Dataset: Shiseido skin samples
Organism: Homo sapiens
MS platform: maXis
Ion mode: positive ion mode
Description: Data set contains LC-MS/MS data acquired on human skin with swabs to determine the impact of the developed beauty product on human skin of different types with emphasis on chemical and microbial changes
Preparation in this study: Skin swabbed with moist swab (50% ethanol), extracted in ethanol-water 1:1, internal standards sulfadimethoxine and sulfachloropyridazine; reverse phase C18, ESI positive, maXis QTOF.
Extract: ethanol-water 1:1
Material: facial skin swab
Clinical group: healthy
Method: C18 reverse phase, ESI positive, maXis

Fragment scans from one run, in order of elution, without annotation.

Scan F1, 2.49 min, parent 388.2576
#Product m/z	Height
371.2281	100
133.0871	26
388.2540	24
372.2311	22
177.1135	17
89.0619	5
327.1954	3
373.2293	3
368.8726	3
283.1780	2
261.8773	2
238.8818	2

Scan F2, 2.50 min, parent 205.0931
#Product m/z	Height
205.0919	100
183.0754	21
188.9764	18
161.0684	13
139.0493	10
183.9781	10
138.0585	10
183.0204	9
195.0473	8
186.9673	7

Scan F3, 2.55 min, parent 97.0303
#Product m/z	Height
78.9972	100
97.0338	46

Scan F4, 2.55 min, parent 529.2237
#Product m/z	Height
527.2468	100
483.2070	94
197.0285	10
233.0824	10
212.0662	9
441.4892	8
302.8699	8
420.3350	8
413.1381	7
289.0954	7
263.0798	7
347.0633	7
484.2137	7
207.0557	7
357.8594	7
284.8888	7
527.1808	6
90.9788	6
280.9340	6
245.1015	6
312.9646	6
345.7893	6
484.1053	6
347.1178	6
124.0855	6
455.8833	6
229.0387	6
370.3707	6

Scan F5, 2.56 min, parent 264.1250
#Product m/z	Height
264.1226	100
242.1097	13
220.0986	5
189.0772	2
233.0686	2
189.0441	2
167.0629	2
219.0551	1
211.0908	1
198.0824	1
176.0681	1
207.0531	1
237.0618	1
245.0716	1
161.0625	1

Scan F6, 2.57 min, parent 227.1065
#Product m/z	Height
227.1045	100
205.0913	16
183.0787	8
161.0638	4
207.0542	4
189.0423	2
174.0730	1
225.0656	1
163.0308	1
196.0841	1
152.0624	1
139.0504	1
145.0183	1
218.0963	1

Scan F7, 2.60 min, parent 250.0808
#Product m/z	Height
250.0800	100
230.9296	22
214.9245	17
231.9259	16
184.0497	14
185.0401	13
232.9253	13
238.0814	12
203.0365	12
158.9886	11
107.0501	10
113.0028	9
237.0319	9
232.9631	9
212.9591	9
221.9232	8
233.0296	8
158.0210	8
247.1384	8
115.0362	8
219.0126	7
204.9282	6
116.9830	5
229.0609	5
239.9403	4
203.9505	4
196.1593	4
206.2372	3

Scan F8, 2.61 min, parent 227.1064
#Product m/z	Height
227.1037	100
205.0881	28
152.0539	5
209.0216	5
164.9287	5
207.0901	5
100.9923	4
190.9386	4
207.9854	4
208.9549	4
219.0882	4
123.0432	4
191.0574	4
191.1369	3
161.0631	3
207.0565	3
136.0857	3
183.0763	3
139.0501	3
173.9248	2
210.1628	2
189.0447	1

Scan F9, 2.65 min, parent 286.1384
#Product m/z	Height
286.1359	100
264.1235	13
263.0813	3
220.0962	2
242.1077	2
176.0726	2
207.0536	1
154.0583	1
233.0686	1
219.0595	1
198.0814	1
189.0449	1
233.1031	1
189.0733	1
255.1146	1
167.0616	1
265.1197	1
251.0791	1
161.0657	1
211.0971	1
174.0748	1
282.0917	1
254.7186	1
171.0300	1
281.0935	1

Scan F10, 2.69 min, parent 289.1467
#Product m/z	Height
287.1381	100
268.0924	44
157.0859	37
193.0668	27
205.0641	27
89.0595	26
246.0753	20
258.9726	18
239.9359	18
221.9292	17
271.9006	17
110.0519	16
172.0346	16
235.1330	16
263.0876	16
138.0545	15
200.0779	15
266.1310	15
256.1161	15
272.8931	14
177.0130	14
184.0594	13
158.0876	13
161.0380	13
212.9139	13
100.9912	12
145.0515	12
287.0791	12

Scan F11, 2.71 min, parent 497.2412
#Product m/z	Height
497.2366	100
495.2391	64
361.0051	15
263.8796	10
265.1805	7
467.2502	7
266.8490	7
241.9364	6
342.0450	6
441.5210	6
233.9339	6
190.9994	6
477.5122	6
385.0223	5
157.0824	5
270.0779	5
318.9282	5
328.8451	5
359.8650	4
268.9145	4
254.8784	4
311.1190	4
480.2863	4
246.0883	4
303.2990	4
367.1057	4
314.8382	4
457.2785	4

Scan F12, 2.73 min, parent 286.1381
#Product m/z	Height
286.1367	100
156.0111	41
174.0713	24
189.0786	18
167.0670	12
108.0429	11
196.0932	6
264.1234	6
211.0893	5
189.0398	4
207.0535	4
146.0516	4
219.0436	3
235.1130	3
232.0687	3
264.9044	3
272.8884	3
100.9904	3
242.0487	3
242.1066	3
147.0670	3
233.0717	3
250.9470	3
198.0908	3
95.0799	3
259.1131	3
136.9351	2
232.0405	2

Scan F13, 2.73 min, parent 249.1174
#Product m/z	Height
249.1162	100
211.9616	21
189.1005	18
159.0810	16
232.9545	16
194.9062	14
191.9370	14
222.0261	14
164.9230	13
223.9411	13
214.9148	13
230.9191	13
173.9277	11
176.8994	11
207.0509	11
112.9958	10
230.0307	10
97.0317	10
232.9268	10
223.0752	8
221.1114	7
158.8767	7
203.0914	5
247.2421	4

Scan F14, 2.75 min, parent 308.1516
#Product m/z	Height
308.1490	100
286.1356	14
263.0789	4
264.1209	3
189.0454	3
233.0725	2
219.0554	2
211.0934	1
237.0647	1
220.0982	1
277.1311	1
167.0691	1
207.0557	1
255.1149	1
242.1110	1
145.0147	1
245.8708	1
189.0778	1
256.1170	1
277.0984	1
198.0824	1
233.1011	1
251.0836	1
133.0874	1
265.1274	1
208.0585	1
289.1031	1

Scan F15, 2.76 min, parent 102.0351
#Product m/z	Height
84.9600	100
97.0284	50
88.0233	39
79.0210	31
84.0446	16

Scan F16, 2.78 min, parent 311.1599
#Product m/z	Height
311.1574	100
309.1497	20
290.0904	8
120.0845	7
294.9234	5
258.8975	5
243.1155	4
251.0831	3
293.1681	3
212.0893	3
223.9994	3
275.0933	3
197.0349	3
133.0831	3
295.2157	3
163.0725	3
249.1010	3
292.9005	3
266.9200	3
306.0790	2
308.1878	2
268.0892	2
178.1460	2
308.9061	2
226.1107	2
267.0746	2
167.0747	2
301.1553	2

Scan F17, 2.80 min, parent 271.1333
#Product m/z	Height
271.1314	100
249.1195	12
234.9531	8
233.0719	4
252.9637	4
183.0789	3
174.0736	3
196.0937	3
205.0904	2
227.1051	2
225.0693	2
263.1614	2
260.9048	2
123.0149	2
255.9783	2
254.9612	2
251.0815	2
263.1075	2
218.2479	2
213.9181	2
217.9355	2
255.0628	1
134.1043	1
183.1470	1
218.1201	1
216.9114	1
252.0883	1
208.0584	1

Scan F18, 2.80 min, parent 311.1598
#Product m/z	Height
311.1572	100
294.9167	17
258.8997	9
169.0651	9
276.9077	9
242.8964	8
268.9189	8
244.8686	8
174.0687	8
221.9252	7
226.0352	7
309.1503	7
277.0943	6
225.0347	6
297.8930	6
173.1359	5
290.9039	5
266.1164	5
249.1463	5
264.8879	5
286.8969	5
281.2010	5
226.1082	5
247.0572	5
299.9081	5
254.9273	5
201.0043	4
296.8990	4

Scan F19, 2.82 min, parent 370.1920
#Product m/z	Height
370.1897	100
368.1821	10
367.6917	8
241.0321	5
325.1346	5
291.1783	5
331.8939	4
212.0260	4
277.0994	4
349.6540	4
236.1025	4
351.2110	4
303.8605	4
355.8151	4
301.0897	4
158.1176	4
349.1416	4
368.6741	4
244.9116	4
345.6690	3
359.6898	3
344.3844	3
250.1378	3
311.8924	3
312.9601	3
129.0549	3
351.3604	3
324.8815	3

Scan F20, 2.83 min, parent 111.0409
#Product m/z	Height
88.0254	100
97.0297	68
87.0033	57
109.0386	38

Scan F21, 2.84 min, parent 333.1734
#Product m/z	Height
333.1709	100
331.1657	11
331.6705	2
219.0859	2
160.0699	2
309.1577	2
203.1217	2
312.9320	2
193.0614	1
294.9210	1
138.0567	1
279.1285	1
282.0070	1
254.9107	1
153.0596	1
313.1774	1
322.6826	1
191.0774	1
261.8781	1
312.1465	1
236.8598	1
314.1087	1
89.0616	1
330.6662	1
191.0399	1
198.0820	1
275.1148	1
314.2264	1

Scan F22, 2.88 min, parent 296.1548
#Product m/z	Height
296.1533	100
294.1455	24
181.0473	12
248.9469	11
268.9345	10
263.1000	8
206.0419	8
208.0692	6
175.0722	5
193.0638	5
139.0764	5
161.0101	5
230.9078	5
272.1364	5
286.1617	5
269.9191	5
219.0813	5
255.0338	5
270.9709	5
224.9049	4
284.1827	4
287.0722	4
170.9977	4
134.0889	4
277.0356	4
268.9013	4
137.0685	3
171.1053	3

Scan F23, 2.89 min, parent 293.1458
#Product m/z	Height
293.1446	100
251.0799	15
183.0807	12
271.1344	10
157.0883	10
207.0547	10
233.0732	9
167.0696	8
181.0352	7
175.0758	6
268.9521	6
221.9964	6
250.9476	6
259.0892	6
250.1527	6
135.0795	5
143.0956	5
154.0260	5
193.1354	5
171.9957	5
133.0477	5
249.1172	5
283.9136	4
225.8756	4
278.9215	4
158.0893	4
241.0578	4
267.0786	4

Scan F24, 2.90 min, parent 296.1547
#Product m/z	Height
296.1546	100
293.7055	21
193.0399	20
205.0010	20
234.0806	18
231.8663	17
248.9350	15
167.0770	15
258.9070	14
266.9509	14
268.9455	13
254.9346	13
273.1349	13
258.0364	13
245.1445	13
278.9732	13
230.9400	12
250.9400	11
273.9186	11
183.0666	11
272.9218	10
162.0736	9
180.0553	5

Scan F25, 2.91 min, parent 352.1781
#Product m/z	Height
352.1758	100
330.1634	14
263.0797	4
255.1156	3
189.0412	3
133.0851	3
233.0724	3
330.6684	2
277.1323	2
349.1824	2
317.1583	2
344.1934	2
89.0597	2
251.0797	2
219.0579	2
307.1111	2
189.0796	1
264.1296	1
331.1674	1
344.6905	1
350.1798	1
277.0803	1
175.0342	1
299.1455	1
305.1634	1
308.1466	1
207.0557	1
252.0841	1

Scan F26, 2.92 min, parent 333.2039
#Product m/z	Height
133.0845	100
89.0615	83
189.1129	53
145.0871	40
207.1266	37
177.1174	37
139.0834	36
295.9144	28
283.1710	28
330.9342	28
325.7812	23
287.0856	21
170.1053	21
167.0701	21
314.9380	21
183.1141	20
276.9015	20
108.0892	19
192.9879	19
251.1512	19
327.1448	19
315.0969	18
290.7671	18
101.0532	18
151.0962	18
221.1455	17
247.1838	17
234.8403	16

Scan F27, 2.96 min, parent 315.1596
#Product m/z	Height
315.1595	100
293.1453	22
271.1293	7
196.0852	5
277.9004	5
144.0772	5
295.9164	5
251.0796	5
262.1202	5
189.0405	4
277.0963	4
255.0573	4
275.0868	4
227.1019	3
89.0554	3
249.1139	3
287.9563	3
207.0614	3
205.0705	3
133.0900	3
265.1727	3
183.0793	3
267.9115	3
296.9350	3
283.1213	3
293.0835	3
225.0656	3
259.0846	3

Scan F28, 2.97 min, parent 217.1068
#Product m/z	Height
217.1052	100
157.0825	11
173.9274	5
191.9428	5
198.9558	3
191.0569	2
158.0833	2
199.1550	2

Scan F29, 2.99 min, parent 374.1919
#Product m/z	Height
374.1872	100
352.1760	15
89.0602	5
330.1570	5
366.2145	4
233.0619	4
277.1310	4
277.1013	4
263.0784	4
299.1402	4
207.0536	3
352.6878	3
321.1264	3
307.1108	3
189.0461	3
355.7158	3
351.1364	3
251.0848	2
305.1624	2
366.8691	2
167.0649	2
193.0646	2
336.7216	2
290.8888	2
169.0807	2
329.1974	2
286.1364	2
343.1707	2

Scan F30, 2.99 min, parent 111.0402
#Product m/z	Height
88.0241	100
109.0274	72
94.0547	18

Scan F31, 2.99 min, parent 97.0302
#Product m/z	Height
97.0266	100
78.9978	92

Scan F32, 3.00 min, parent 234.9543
#Product m/z	Height
234.9509	100
216.9453	30
219.0580	25
198.9294	10
151.0438	10
219.9820	9
173.0461	8
222.9505	8
191.0574	8
202.9572	8
207.0535	8
181.0406	7
211.9909	7
219.2444	5
189.0476	4
207.0228	2

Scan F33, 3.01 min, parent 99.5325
#Product m/z	Height
97.0275	100
88.0240	62
79.0198	45
87.0076	15
81.0039	10

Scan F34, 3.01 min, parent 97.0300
#Product m/z	Height
78.9976	100

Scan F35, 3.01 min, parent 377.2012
#Product m/z	Height
377.1957	100
374.6836	11
168.0657	11
355.1556	10
373.8694	10
328.8762	9
308.9027	9
375.1895	8
263.8830	8
260.9195	8
223.8876	7
329.8947	7
337.8806	7
173.0412	7
188.0993	7
264.8794	7
290.9010	7
304.8327	7
121.1042	7
312.8315	7
367.8743	7
312.9381	6
300.1267	6
302.8952	6
347.0723	6
332.9128	5
313.2029	5
339.9027	5

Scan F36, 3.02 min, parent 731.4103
#Product m/z	Height
731.4017	100
515.7836	7
459.3340	7
372.9466	6
522.2055	6
576.7982	6
239.1560	5
578.7620	5
546.6877	5
673.1707	5
120.0813	5
396.2918	5
473.4745	5
554.1224	5
519.7904	4
620.2272	4
597.0612	4
701.1406	4
526.8057	4
683.7013	4
528.2777	4
326.0488	4
541.1544	4
137.0314	4
342.3873	4
185.0934	4
646.3394	4
478.7331	3

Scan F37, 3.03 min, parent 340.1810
#Product m/z	Height
340.1803	100
338.1714	8
284.8586	5
299.8939	5
302.0037	4
105.0371	4
206.8835	4
130.0621	4
304.1837	3
276.1019	3
312.1068	3
240.0902	3
263.1460	3
95.0890	3
169.0806	3
227.0363	3
248.0685	3
310.9224	3
329.8799	3
332.8939	2
329.2192	2
316.8467	2
296.0496	2
304.1111	2
283.8741	2
298.9178	2

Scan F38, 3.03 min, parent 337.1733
#Product m/z	Height
337.1713	100
315.1536	15
89.0601	10
251.0806	8
321.1199	7
263.1352	7
133.0845	7
318.9045	6
301.9202	5
161.0621	5
248.1135	5
309.9059	5
183.0794	5
131.0748	5
255.8847	5
240.0961	4
252.9052	4
308.9050	4
272.8889	4
274.8851	4
188.0953	4
234.0747	4
293.1330	4
316.6625	4
218.0988	4
277.0866	4
322.1216	4
214.9039	4

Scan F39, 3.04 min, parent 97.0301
#Product m/z	Height
78.9865	100

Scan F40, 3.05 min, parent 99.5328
#Product m/z	Height
88.0238	100
97.0281	51
91.0279	19
89.0251	14
79.0240	9
88.9094	9
88.0806	6

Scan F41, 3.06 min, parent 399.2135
#Product m/z	Height
399.2099	100
397.2093	9
396.7001	8
133.0832	5
345.1718	5
339.3894	5
366.8593	4
374.6965	4
177.1241	4
249.9051	4
84.0884	4
263.9114	4
380.8634	4
326.8951	4
375.1911	3
378.1495	3
232.9492	3
272.8831	3
299.8966	3
116.9868	3
388.2249	3
261.1251	3
345.8284	3
320.1113	3
181.0565	3
252.0600	3
328.1019	3
268.1551	3

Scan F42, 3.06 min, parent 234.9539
#Product m/z	Height
234.9528	100
219.0529	55
198.9329	40
219.0807	16
216.9359	14
191.0533	14
225.0485	14
214.0960	14
96.9945	13
163.0276	13
213.0858	13
197.0282	12
153.9213	11
210.9505	11
209.0376	10
129.0916	10
209.0663	9
173.0169	9
199.9284	8
182.9246	7

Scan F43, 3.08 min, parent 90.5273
#Product m/z	Height
79.0188	100
88.5237	30

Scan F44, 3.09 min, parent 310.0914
#Product m/z	Height
310.0883	100
85.0275	38
286.9272	35
247.0841	33
251.0806	28
280.0681	28
303.1373	27
97.0288	27
102.0298	26
81.0315	24
153.0797	22
227.0546	22
264.9140	22
242.0022	21
228.0654	21
245.9753	21
145.0375	20
210.0856	20
222.9409	19
181.0485	19
237.0601	19
212.9186	18
286.0750	18
203.0780	18
161.0065	17
287.9330	17
223.1572	16
193.0638	16

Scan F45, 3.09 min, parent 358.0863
#Product m/z	Height
310.0934	100
337.1694	79
189.0436	75
351.1964	72
277.0941	67
319.1012	66
167.0753	61
218.1008	61
328.0968	61
233.0707	61
251.0814	60
193.0422	53
177.1173	50
166.0858	49
240.1167	48
315.1585	48
320.8812	44
337.6765	37
174.0709	37
254.1465	35
247.0735	35
262.1313	31
250.1489	31
117.0940	31
210.1214	30
227.1102	30
89.0650	29
201.0049	29

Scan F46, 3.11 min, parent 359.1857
#Product m/z	Height
359.1812	100
166.0920	18
245.0733	16
271.9231	12
133.0863	11
177.1120	11
341.2369	11
310.0851	10
217.0977	9
178.1202	9
225.8583	9
156.0699	8
308.9142	8
174.0743	8
253.9135	8
89.0597	8
354.9279	7
227.8951	7
304.0931	7
325.0042	7
299.0944	7
349.2346	7
306.8990	6
351.1897	6
357.2987	6
263.0760	6
245.1828	6
275.8556	6

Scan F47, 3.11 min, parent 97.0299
#Product m/z	Height
78.9936	100

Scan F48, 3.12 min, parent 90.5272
#Product m/z	Height
79.0189	100
88.0230	72
81.5211	24
82.4400	8
88.1551	5
89.0107	4

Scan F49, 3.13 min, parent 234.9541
#Product m/z	Height
234.9529	100
216.9447	41
189.0445	14
202.9512	14
175.9311	11
198.9308	11
211.9567	10
171.0315	8
191.0220	7
218.8983	7
199.9245	6
219.0494	6
191.0587	5
209.9512	5
219.1329	5
218.7878	3
176.0221	2
170.9945	2

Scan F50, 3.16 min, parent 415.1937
#Product m/z	Height
392.1886	100
392.6923	20
277.0941	18
207.0552	18
251.0840	14
233.0656	13
368.8870	11
393.1954	11
350.8765	11
381.1906	9
347.1391	8
189.0459	8
321.1172	7
409.1773	7
370.1817	6
381.7013	6
401.8715	6
334.3089	5
386.9046	5
205.0412	4
218.1005	4
249.0578	4
340.8573	4
259.1034	4
298.8808	4
241.0979	4
252.0770	4
382.2062	4

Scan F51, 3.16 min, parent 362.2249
#Product m/z	Height
133.0872	100
89.0612	59
177.1139	57
283.1791	48
350.8064	25
339.3931	23
124.0828	22
155.1009	19
285.1841	19
224.0517	18
332.3725	18
346.1507	18
285.0358	17
332.8513	17
272.9224	17
134.0892	16
199.1268	16
178.1188	16
131.0695	15
207.1237	15
187.1079	15
236.9374	14
221.1419	14
294.9051	14
175.0874	14
277.1726	14
295.1348	13
219.1279	13
